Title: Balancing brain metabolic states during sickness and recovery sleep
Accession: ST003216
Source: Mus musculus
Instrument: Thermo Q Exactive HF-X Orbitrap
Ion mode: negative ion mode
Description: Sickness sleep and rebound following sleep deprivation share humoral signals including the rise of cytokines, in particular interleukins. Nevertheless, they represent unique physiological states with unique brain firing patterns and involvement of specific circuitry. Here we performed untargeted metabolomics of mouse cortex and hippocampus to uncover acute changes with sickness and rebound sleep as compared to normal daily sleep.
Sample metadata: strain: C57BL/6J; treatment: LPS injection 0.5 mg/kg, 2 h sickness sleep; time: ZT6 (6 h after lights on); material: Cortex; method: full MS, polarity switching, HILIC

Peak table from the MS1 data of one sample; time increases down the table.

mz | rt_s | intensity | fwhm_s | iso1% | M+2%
145.0142 | 175 | 4.3e5 | 4 | - | -
201.1132 | 175 | 4.3e5 | 4 | - | -
127.0400 | 175 | 4.3e5 | 9 | - | -
112.0403 | 175 | 4.1e5 | 21 | - | -
177.0419 | 175 | 4.0e5 | 7 | - | -
159.0300 | 175 | 3.8e5 | 4 | - | -
201.1245 | 175 | 3.8e5 | 4 | - | -
199.0611 | 175 | 3.8e5 | 6 | - | -
201.0769 | 175 | 3.7e5 | 7 | - | -
142.0509 | 175 | 3.7e5 | 7 | - | -
141.0556 | 175 | 3.4e5 | 6 | - | -
215.0924 | 175 | 3.4e5 | 6 | - | -
93.0458 | 175 | 3.3e5 | 4 | - | -
97.0294 | 175 | 3.3e5 | 4 | - | -
152.0716 | 175 | 3.3e5 | 9 | - | -
251.1041 | 175 | 2.9e5 | 9 | - | -
236.1055 | 175 | 2.8e5 | 8 | - | -
115.0400 | 176 | 3.1e6 | 6 | 6 | -
111.0088 | 176 | 2.0e6 | 4 | - | -
134.0472 | 176 | 1.9e6 | 4 | - | -
72.0172 | 176 | 1.8e6 | 3 | - | -
204.0665 | 176 | 1.5e6 | 3 | - | -
111.0200 | 176 | 1.5e6 | 6 | - | -
180.0336 | 176 | 1.2e6 | 4 | - | -
275.0886 | 176 | 1.1e6 | 3 | - | -
101.0243 | 176 | 9.5e5 | 112 | - | -
236.0048 | 176 | 8.9e5 | 4 | - | -
258.1459 | 176 | 7.6e5 | 3 | - | -
131.0713 | 176 | 7.4e5 | 7 | - | -
241.0832 | 176 | 6.9e5 | 8 | - | -
71.0090 | 176 | 6.3e5 | 6 | - | -
311.6541 | 176 | 5.7e5 | 4 | - | -
145.0505 | 176 | 5.7e5 | 13 | - | -
83.0139 | 176 | 4.9e5 | 4 | - | -
213.0122 | 176 | 4.7e5 | 4 | - | -
225.5895 | 176 | 4.7e5 | 3 | - | -
172.0980 | 176 | 4.3e5 | 4 | - | -
510.2278 | 176 | 4.0e5 | 4 | - | -
198.0787 | 176 | 3.9e5 | 3 | - | -
255.6002 | 176 | 3.3e5 | 3 | - | -
